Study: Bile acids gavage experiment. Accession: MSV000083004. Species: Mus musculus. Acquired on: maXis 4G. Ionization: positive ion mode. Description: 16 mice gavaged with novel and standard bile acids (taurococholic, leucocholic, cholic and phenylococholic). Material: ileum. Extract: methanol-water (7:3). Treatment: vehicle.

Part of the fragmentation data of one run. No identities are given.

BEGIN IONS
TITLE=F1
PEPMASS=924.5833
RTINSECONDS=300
922.012 100
462.266 81
480.274 50
498.284 25
923.017 23
463.266 16
481.286 15
482.283 9
516.300 9
499.289 7
464.263 7
337.251 7
299.136 6
461.190 5
148.003 4
496.271 4
120.079 3
478.266 3
355.257 3
520.277 3
518.254 3
229.156 3
END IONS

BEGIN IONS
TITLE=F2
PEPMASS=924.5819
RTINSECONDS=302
922.012 100
516.295 32
498.287 22
923.011 20
480.281 15
533.320 10
359.260 8
462.264 8
517.308 7
534.328 4
515.304 4
481.269 4
341.251 4
377.269 4
530.311 4
360.255 3
518.293 3
463.277 3
499.291 3
475.166 3
529.319 3
531.304 2
END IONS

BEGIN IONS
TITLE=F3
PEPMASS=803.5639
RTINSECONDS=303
341.245 100
359.255 77
342.250 21
360.260 15
373.270 12
355.260 10
377.266 9
412.305 9
323.236 5
374.277 4
356.267 3
324.237 2
413.304 2
378.269 2
343.253 2
213.122 2
353.248 2
361.261 1
789.570 1
395.275 1
281.225 1
371.257 1
END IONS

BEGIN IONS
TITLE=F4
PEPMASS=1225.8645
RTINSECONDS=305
389.265 100
373.271 91
814.553 88
815.558 77
813.550 64
390.269 52
353.244 49
816.564 40
374.275 27
355.259 23
371.255 21
391.276 21
354.248 21
412.303 19
801.548 16
407.276 12
372.259 10
817.569 10
797.548 9
802.553 8
795.541 7
335.234 7
END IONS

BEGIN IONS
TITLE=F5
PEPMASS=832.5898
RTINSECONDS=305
353.245 100
389.267 95
424.304 55
371.256 44
429.259 37
390.270 29
354.249 27
425.308 18
335.234 17
372.258 13
447.269 10
407.278 9
430.264 7
355.255 7
271.167 6
373.269 6
391.275 5
336.239 5
245.152 4
408.280 3
426.311 3
317.225 2
END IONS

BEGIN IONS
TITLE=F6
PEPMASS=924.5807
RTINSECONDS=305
462.266 100
480.276 87
463.255 60
481.264 56
922.011 43
498.289 41
516.295 27
401.304 24
499.283 22
383.292 21
464.264 20
482.274 19
365.280 18
517.293 15
337.253 14
347.273 13
402.305 11
923.013 10
353.246 9
518.292 9
478.295 8
465.264 7
END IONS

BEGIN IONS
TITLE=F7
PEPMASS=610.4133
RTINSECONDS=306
353.245 100
389.265 55
371.256 40
354.246 31
335.234 22
390.271 16
271.168 13
372.259 12
245.153 10
336.236 7
355.256 6
373.267 6
391.279 5
407.280 5
253.160 5
317.231 4
311.198 4
193.121 4
297.185 3
285.189 2
337.250 2
246.163 1
END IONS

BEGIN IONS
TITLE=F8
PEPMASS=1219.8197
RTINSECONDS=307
813.550 100
389.267 84
814.554 55
353.246 36
407.278 26
390.270 21
371.256 19
815.559 15
795.542 12
354.249 10
408.280 8
335.234 5
796.543 5
373.271 5
372.261 4
816.563 3
391.274 3
355.259 2
797.549 2
374.273 2
336.242 1
END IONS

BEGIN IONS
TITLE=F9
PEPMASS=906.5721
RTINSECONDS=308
464.280 100
465.284 30
482.292 28
462.266 18
480.279 12
480.329 10
483.295 8
466.284 8
463.267 7
498.288 7
462.319 6
500.304 6
481.332 6
444.307 6
481.276 4
484.292 3
353.247 3
426.297 3
499.280 2
502.316 2
337.252 2
208.062 2
END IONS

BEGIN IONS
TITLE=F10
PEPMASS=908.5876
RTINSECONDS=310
464.281 100
465.283 30
482.291 27
462.267 11
480.276 9
466.283 8
483.294 6
498.286 6
500.302 5
373.272 4
463.271 4
481.278 3
355.260 3
391.284 2
484.293 2
499.290 2
337.247 1
467.274 1
339.264 1
501.301 1
END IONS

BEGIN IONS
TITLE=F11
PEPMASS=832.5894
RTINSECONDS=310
373.271 100
389.266 65
353.246 56
355.260 49
391.283 49
426.318 36
371.257 34
424.304 29
390.273 24
374.277 20
335.233 15
354.250 15
407.276 13
356.266 10
392.287 10
425.307 10
372.262 9
427.322 7
408.279 6
337.254 5
271.171 4
375.277 4
END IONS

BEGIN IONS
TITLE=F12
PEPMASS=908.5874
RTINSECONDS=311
464.282 100
465.284 30
482.293 28
466.283 9
462.265 8
483.296 8
480.277 7
500.302 6
498.291 4
373.272 4
463.272 3
339.268 3
355.263 2
501.306 2
481.281 2
391.283 2
337.249 1
499.288 1
484.290 1
374.275 1
467.281 1
201.161 1
END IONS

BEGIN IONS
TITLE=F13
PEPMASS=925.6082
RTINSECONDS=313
922.012 100
464.281 85
482.288 51
923.013 47
465.283 25
522.282 24
500.297 21
462.267 14
463.263 14
480.269 13
483.299 10
517.337 10
504.273 10
481.277 8
501.297 7
466.275 7
498.273 7
126.025 6
924.013 6
518.332 5
243.208 5
502.294 4
END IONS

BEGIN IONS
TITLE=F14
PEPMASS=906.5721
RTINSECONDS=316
464.283 100
500.306 36
482.296 34
465.285 33
466.285 9
483.301 8
501.305 7
371.252 6
480.282 5
389.273 4
484.298 4
339.267 3
353.247 3
502.302 2
481.273 2
480.325 2
462.296 2
522.296 2
499.294 2
354.246 2
498.291 2
319.246 2
END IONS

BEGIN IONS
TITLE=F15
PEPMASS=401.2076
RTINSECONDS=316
222.184 100
280.173 35
262.179 19
206.192 12
246.185 12
99.031 12
139.024 11
154.037 10
239.148 10
116.019 7
240.148 7
308.168 7
223.183 7
210.138 7
225.134 7
145.070 6
213.088 6
135.068 6
315.148 6
212.154 6
281.171 6
238.170 5
END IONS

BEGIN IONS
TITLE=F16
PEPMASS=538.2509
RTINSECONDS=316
538.252 100
166.050 42
520.232 33
148.005 27
502.228 26
484.257 14
149.027 13
440.313 11
521.241 11
339.264 11
486.258 9
107.087 9
504.275 9
285.123 8
297.098 8
361.244 7
395.257 7
413.340 7
385.306 7
503.262 7
461.323 6
256.224 6
END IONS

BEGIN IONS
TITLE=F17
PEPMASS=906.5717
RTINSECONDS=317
464.281 100
465.286 31
500.304 31
482.293 31
483.297 13
466.286 10
501.303 6
339.263 2
484.297 2
389.266 2
465.217 2
500.252 2
462.282 1
371.254 1
468.282 1
482.214 1
339.210 1
480.265 1
340.265 1
314.147 1
467.285 1
498.286 1
END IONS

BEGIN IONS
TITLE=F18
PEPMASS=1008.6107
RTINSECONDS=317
500.301 100
464.286 46
999.611 31
482.291 31
522.288 24
1000.604 23
501.308 21
502.306 15
523.289 9
465.280 9
1001.605 8
483.296 7
484.275 7
517.332 5
1002.624 5
466.286 5
507.345 5
467.281 4
503.313 4
500.212 4
516.297 4
462.262 3
END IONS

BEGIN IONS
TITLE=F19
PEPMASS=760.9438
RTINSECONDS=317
464.281 100
522.287 90
482.290 37
465.278 35
523.287 29
500.299 18
524.289 17
501.302 14
466.278 14
583.253 14
483.294 13
184.072 11
759.291 9
584.260 7
585.260 7
504.280 7
480.274 7
502.318 6
475.180 5
397.269 5
329.069 4
126.021 4
END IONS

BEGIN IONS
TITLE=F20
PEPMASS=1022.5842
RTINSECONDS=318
522.285 100
523.286 39
464.283 38
500.302 33
482.293 18
465.283 16
501.303 12
504.269 8
524.282 7
1022.579 7
483.298 6
502.296 5
524.333 5
466.287 5
397.264 4
999.605 4
505.288 4
525.273 3
503.307 2
520.257 2
544.263 2
521.273 2
END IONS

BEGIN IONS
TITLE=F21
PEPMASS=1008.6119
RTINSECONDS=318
500.303 100
501.305 32
482.293 25
464.281 24
999.604 23
522.280 19
1000.610 18
502.302 12
1001.590 10
483.285 8
517.322 7
523.287 7
465.282 5
1002.622 3
464.227 3
503.289 3
484.298 3
518.324 3
997.564 2
466.296 2
371.218 2
991.688 2
END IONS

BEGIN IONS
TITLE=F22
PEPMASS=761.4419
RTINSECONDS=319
464.280 100
522.284 75
500.300 52
482.288 36
583.251 30
523.290 30
465.287 28
501.302 20
584.257 15
759.279 14
217.116 11
466.283 9
483.296 9
504.262 8
524.286 8
480.289 7
185.076 6
185.125 6
184.079 5
502.293 5
505.283 5
484.313 5
END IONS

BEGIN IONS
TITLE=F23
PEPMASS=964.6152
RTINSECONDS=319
464.280 100
500.301 41
482.292 30
465.285 29
501.307 12
483.294 11
466.282 9
522.279 5
502.297 3
185.165 2
468.225 2
480.273 2
484.288 1
229.153 1
467.269 1
339.267 1
485.287 1
321.253 1
462.263 1
464.035 1
503.308 1
215.177 1
END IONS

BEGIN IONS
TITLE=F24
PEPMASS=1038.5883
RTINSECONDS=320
522.284 100
464.277 58
500.304 54
482.290 31
523.286 29
501.303 24
1021.595 20
544.271 18
465.284 17
524.282 16
466.289 11
483.303 10
504.268 10
538.246 10
520.275 8
505.285 8
1000.598 8
502.309 7
1022.582 7
1019.523 7
522.220 6
539.275 6
END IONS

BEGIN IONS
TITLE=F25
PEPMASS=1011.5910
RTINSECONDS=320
500.302 100
464.280 59
501.304 36
999.601 33
482.289 32
522.284 26
1000.597 20
1001.602 15
483.297 12
523.285 11
465.285 11
517.331 10
516.296 10
502.299 9
484.297 7
1002.597 6
498.291 6
530.249 5
999.457 4
480.269 3
1000.505 3
466.281 3
END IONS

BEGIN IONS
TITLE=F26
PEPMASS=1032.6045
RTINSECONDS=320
464.281 100
500.305 90
482.289 56
522.286 35
501.303 32
483.300 26
465.283 24
466.280 10
530.242 9
523.291 9
484.288 8
999.580 6
502.294 5
1021.617 5
382.204 5
274.109 5
538.286 5
517.304 5
464.221 4
504.281 4
501.221 4
486.285 4
END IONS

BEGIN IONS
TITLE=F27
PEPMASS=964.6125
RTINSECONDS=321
464.281 100
500.302 58
482.290 39
465.281 29
501.304 23
522.280 13
483.292 13
466.272 6
502.307 6
464.210 5
555.305 5
484.285 5
520.298 4
462.269 4
538.302 4
523.286 3
869.828 3
504.287 3
339.269 3
503.318 3
524.263 3
212.159 3
END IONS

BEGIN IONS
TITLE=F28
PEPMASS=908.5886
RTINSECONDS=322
464.281 100
500.302 55
482.292 40
465.284 30
501.306 15
483.294 12
466.283 8
502.306 4
484.295 3
467.285 2
373.276 1
339.266 1
END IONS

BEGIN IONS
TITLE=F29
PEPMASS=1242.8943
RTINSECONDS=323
817.580 100
426.319 68
834.607 57
818.584 51
835.610 29
427.322 17
819.586 14
373.272 10
836.614 9
799.570 4
839.562 3
374.275 3
355.261 3
428.324 2
820.592 2
800.576 2
391.282 2
837.614 1
END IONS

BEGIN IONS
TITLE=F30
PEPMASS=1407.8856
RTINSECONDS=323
999.603 100
500.302 91
1000.607 61
1001.605 21
482.288 19
501.304 18
464.281 13
1002.606 9
908.584 8
483.290 6
817.585 4
373.270 4
502.304 4
502.279 4
356.268 3
465.283 3
999.473 3
522.279 3
909.584 3
799.553 3
909.622 3
501.244 3
END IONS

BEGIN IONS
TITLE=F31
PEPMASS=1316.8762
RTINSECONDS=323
500.301 100
908.590 44
501.304 29
909.595 24
482.290 14
910.597 9
502.303 8
464.280 8
483.294 4
817.579 2
465.286 2
498.285 2
911.599 2
373.273 2
484.296 2
818.591 1
503.302 1
END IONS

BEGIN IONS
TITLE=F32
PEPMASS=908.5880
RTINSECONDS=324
464.281 100
500.302 43
482.291 34
465.285 26
483.295 10
501.307 10
498.343 9
466.280 7
502.300 3
373.273 2
484.288 2
499.343 2
355.257 2
462.268 2
908.596 2
90.055 1
289.180 1
END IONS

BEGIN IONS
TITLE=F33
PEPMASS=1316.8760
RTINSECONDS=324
500.302 100
908.592 32
501.306 27
909.597 15
482.294 13
502.303 10
910.594 7
464.281 6
498.350 4
483.293 3
817.583 3
465.287 2
498.287 2
499.341 2
503.308 1
355.262 1
911.618 1
374.275 1
500.219 1
908.475 1
END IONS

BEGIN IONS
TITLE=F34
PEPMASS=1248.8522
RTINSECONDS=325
839.561 100
840.565 55
818.583 51
426.318 43
819.586 42
427.321 38
431.274 35
817.579 21
835.609 21
836.612 18
841.566 17
820.590 15
428.325 14
373.270 11
432.277 9
834.607 9
374.275 8
837.615 6
355.259 4
821.591 3
800.575 3
842.571 3
END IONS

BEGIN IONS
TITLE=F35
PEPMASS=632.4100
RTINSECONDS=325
355.261 100
373.272 43
356.270 16
465.252 13
374.275 12
483.261 6
357.264 5
447.248 4
428.269 4
431.280 4
247.167 3
623.918 3
245.145 3
315.254 3
432.282 3
624.414 2
374.230 2
229.178 2
428.772 2
467.260 2
313.208 2
319.239 2
END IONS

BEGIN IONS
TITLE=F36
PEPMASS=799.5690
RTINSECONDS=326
355.261 100
373.271 58
356.262 20
374.272 10
375.273 4
356.224 4
337.257 4
389.270 3
388.295 2
391.212 2
392.289 2
213.160 2
112.126 2
388.210 2
391.289 2
223.171 2
338.255 2
246.154 2
357.263 2
201.170 2
248.171 2
320.261 2
END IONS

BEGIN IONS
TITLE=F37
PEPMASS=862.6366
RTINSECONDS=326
454.351 100
455.355 39
355.261 33
373.269 29
464.287 11
500.300 8
466.296 6
374.283 6
456.370 4
457.377 4
356.258 4
452.228 4
356.053 4
417.267 4
395.250 4
403.275 4
455.287 4
357.272 4
202.054 3
229.125 3
483.291 3
231.092 3
END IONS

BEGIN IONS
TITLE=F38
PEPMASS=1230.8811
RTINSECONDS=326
818.584 100
373.271 79
817.581 60
819.588 49
374.274 45
355.261 25
800.573 15
356.264 13
820.591 12
391.281 10
375.278 10
799.570 10
801.577 7
392.286 5
782.563 4
357.267 2
781.558 2
821.595 2
802.577 2
783.566 2
376.280 1
393.287 1
END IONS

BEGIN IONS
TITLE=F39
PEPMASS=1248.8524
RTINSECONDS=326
839.562 100
840.568 54
818.583 54
426.319 44
427.322 41
819.588 41
431.275 32
835.609 26
836.612 24
817.583 22
841.570 15
820.590 14
428.325 13
373.271 11
834.610 10
432.278 9
837.620 9
374.272 7
355.260 5
821.593 3
356.264 3
429.328 3
END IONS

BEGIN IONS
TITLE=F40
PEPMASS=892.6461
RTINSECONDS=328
484.361 100
431.314 78
413.302 42
485.366 29
432.316 23
373.270 17
464.281 17
355.261 11
414.307 10
449.321 9
482.347 6
489.312 6
374.274 6
465.284 5
356.265 5
433.319 5
486.368 5
467.335 3
500.307 3
395.296 3
426.322 3
483.293 2
END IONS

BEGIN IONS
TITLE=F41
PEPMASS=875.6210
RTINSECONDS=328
431.313 100
413.303 90
373.273 52
355.261 49
432.315 36
414.304 35
374.272 17
356.262 16
470.346 9
415.311 6
395.293 5
449.314 5
433.324 4
471.352 4
241.189 3
375.275 3
213.161 3
355.216 2
399.337 2
337.253 2
391.289 2
875.613 2
END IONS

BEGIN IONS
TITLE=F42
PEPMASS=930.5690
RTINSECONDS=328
522.283 100
523.288 32
504.271 14
508.365 9
524.275 9
355.261 8
397.271 8
465.280 8
464.278 8
501.307 7
373.275 6
118.087 5
505.281 5
486.257 4
522.197 4
490.346 4
482.279 4
484.303 4
526.384 4
500.307 3
398.270 3
483.296 3
END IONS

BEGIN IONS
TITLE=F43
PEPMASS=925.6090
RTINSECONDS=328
500.302 100
464.283 92
922.016 83
482.289 58
462.269 52
465.282 50
480.278 42
522.286 31
501.312 27
498.280 25
923.017 23
483.290 22
481.279 16
373.276 16
466.291 12
463.273 11
355.261 11
504.277 10
517.320 10
484.290 9
924.010 8
516.293 8
END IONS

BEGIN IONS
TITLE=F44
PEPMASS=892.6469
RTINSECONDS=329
484.362 100
431.314 67
464.283 32
413.306 32
432.317 25
482.346 21
485.360 18
355.262 17
373.268 16
414.304 10
429.298 9
431.271 8
426.321 7
482.298 7
465.289 6
356.262 6
500.300 5
484.301 5
449.322 5
450.335 5
483.299 5
486.364 5
END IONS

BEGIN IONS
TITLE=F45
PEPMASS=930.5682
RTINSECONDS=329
522.282 100
523.290 31
504.273 12
464.287 8
465.283 7
373.270 6
500.308 6
355.259 6
524.283 5
501.308 5
431.278 4
505.272 4
466.273 4
397.266 3
482.285 3
520.267 3
502.300 3
191.111 3
526.379 3
398.266 3
519.334 3
484.293 3
END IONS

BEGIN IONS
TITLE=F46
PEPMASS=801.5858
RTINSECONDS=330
355.261 100
373.275 54
356.262 23
357.265 11
337.244 10
392.240 10
374.278 9
353.241 8
464.285 8
331.114 8
391.207 8
319.236 7
192.127 7
337.157 7
390.265 7
521.246 6
245.154 6
101.064 6
309.236 6
246.148 6
390.210 6
560.265 6
END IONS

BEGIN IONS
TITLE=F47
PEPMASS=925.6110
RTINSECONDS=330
922.008 100
464.279 69
500.304 52
482.289 43
923.017 37
465.286 22
480.277 20
462.267 19
501.306 19
522.287 18
517.324 14
516.293 13
483.295 11
498.291 10
355.259 10
373.264 9
481.292 9
484.293 8
299.136 8
502.313 8
504.282 7
499.286 7
END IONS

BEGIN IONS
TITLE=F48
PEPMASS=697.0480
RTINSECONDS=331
288.252 100
488.257 36
242.150 25
559.289 24
560.298 20
243.131 19
672.385 18
373.274 13
489.249 12
289.247 11
695.355 10
371.189 10
244.130 10
271.182 9
475.200 8
175.120 8
102.060 8
215.139 8
246.147 8
293.111 8
355.264 7
270.206 7
END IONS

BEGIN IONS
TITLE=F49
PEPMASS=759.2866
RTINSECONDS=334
299.135 100
583.252 85
184.073 37
475.173 33
253.133 27
584.255 25
300.141 19
297.123 17
759.284 17
464.286 10
397.297 9
300.111 8
183.117 7
585.261 7
215.133 6
136.060 5
244.162 5
207.179 5
339.263 5
200.103 5
155.123 5
476.155 5
END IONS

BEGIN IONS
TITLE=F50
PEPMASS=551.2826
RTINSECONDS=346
151.075 100
217.086 61
191.105 46
247.097 27
175.076 27
152.078 23
291.083 17
141.021 14
165.091 13
216.072 13
205.109 12
193.162 11
218.087 10
177.092 10
357.234 9
109.105 8
145.098 8
273.078 8
255.097 7
381.312 7
202.168 7
259.137 7
END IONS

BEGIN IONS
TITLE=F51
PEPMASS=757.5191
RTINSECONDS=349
299.137 100
475.168 48
337.232 22
338.234 4
300.141 4
583.250 4
476.174 3
584.263 2
184.073 2
287.133 2
462.162 1
339.244 1
END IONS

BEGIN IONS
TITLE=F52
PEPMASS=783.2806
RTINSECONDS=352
309.119 100
321.115 46
310.123 29
607.254 22
322.120 15
497.160 14
485.148 12
783.279 12
184.074 11
608.268 10
299.134 9
623.200 8
98.990 7
486.153 7
605.222 6
166.088 6
470.307 6
498.151 5
355.257 5
337.224 5
642.227 5
323.130 4
END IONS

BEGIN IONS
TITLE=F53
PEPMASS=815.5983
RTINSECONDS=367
369.276 100
387.287 68
370.279 24
388.291 16
337.250 8
405.295 6
357.277 5
371.283 3
389.295 3
338.254 3
319.236 2
261.182 2
355.258 2
259.169 2
406.299 2
445.283 1
241.192 1
213.163 1
END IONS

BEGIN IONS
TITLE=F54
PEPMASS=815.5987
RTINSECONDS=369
369.277 100
387.287 73
370.279 30
388.294 25
337.247 10
393.260 7
357.276 6
394.292 5
405.299 5
371.284 3
259.166 3
241.193 2
355.254 2
389.295 2
403.275 2
273.182 2
338.250 2
261.185 2
227.149 2
397.224 2
319.241 2
373.266 2
END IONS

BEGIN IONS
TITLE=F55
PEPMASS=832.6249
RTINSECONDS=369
387.286 100
369.274 66
388.292 28
440.335 27
370.280 20
405.295 19
445.289 7
299.250 7
437.186 5
423.317 4
389.295 4
337.248 4
441.327 4
355.264 3
443.303 3
406.294 3
424.309 3
463.294 3
338.257 2
438.188 2
412.346 2
371.281 2
END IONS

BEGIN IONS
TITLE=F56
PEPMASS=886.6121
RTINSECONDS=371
494.322 100
495.327 26
184.073 12
496.331 5
104.108 4
476.310 4
357.277 2
END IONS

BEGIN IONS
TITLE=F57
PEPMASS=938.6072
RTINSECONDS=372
516.306 100
517.310 29
506.324 25
542.321 24
544.270 20
457.222 17
357.276 15
507.326 14
543.331 13
475.173 11
494.323 10
415.279 10
104.107 10
518.313 10
545.249 9
358.277 9
427.320 8
184.069 8
544.325 8
546.354 8
203.065 7
524.340 7
END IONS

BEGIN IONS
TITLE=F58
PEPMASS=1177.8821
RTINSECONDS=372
357.276 100
785.591 76
375.287 47
786.595 43
358.280 26
376.290 11
787.597 10
767.581 9
393.297 6
768.585 4
359.282 4
339.266 3
377.293 2
788.602 2
394.299 1
769.586 1
749.568 1
END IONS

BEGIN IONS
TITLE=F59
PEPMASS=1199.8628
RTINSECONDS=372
415.279 100
807.571 86
808.576 44
416.283 26
433.290 17
809.576 13
417.285 5
434.292 4
410.322 3
810.583 2
411.326 2
786.587 2
785.595 1
787.594 1
END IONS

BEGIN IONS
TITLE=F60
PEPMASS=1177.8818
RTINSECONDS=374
357.276 100
375.287 48
785.590 44
786.594 27
358.280 25
376.291 15
767.581 6
787.607 5
393.296 5
359.283 4
394.297 3
339.266 3
768.583 2
377.295 2
340.267 1
393.258 1
749.573 1
END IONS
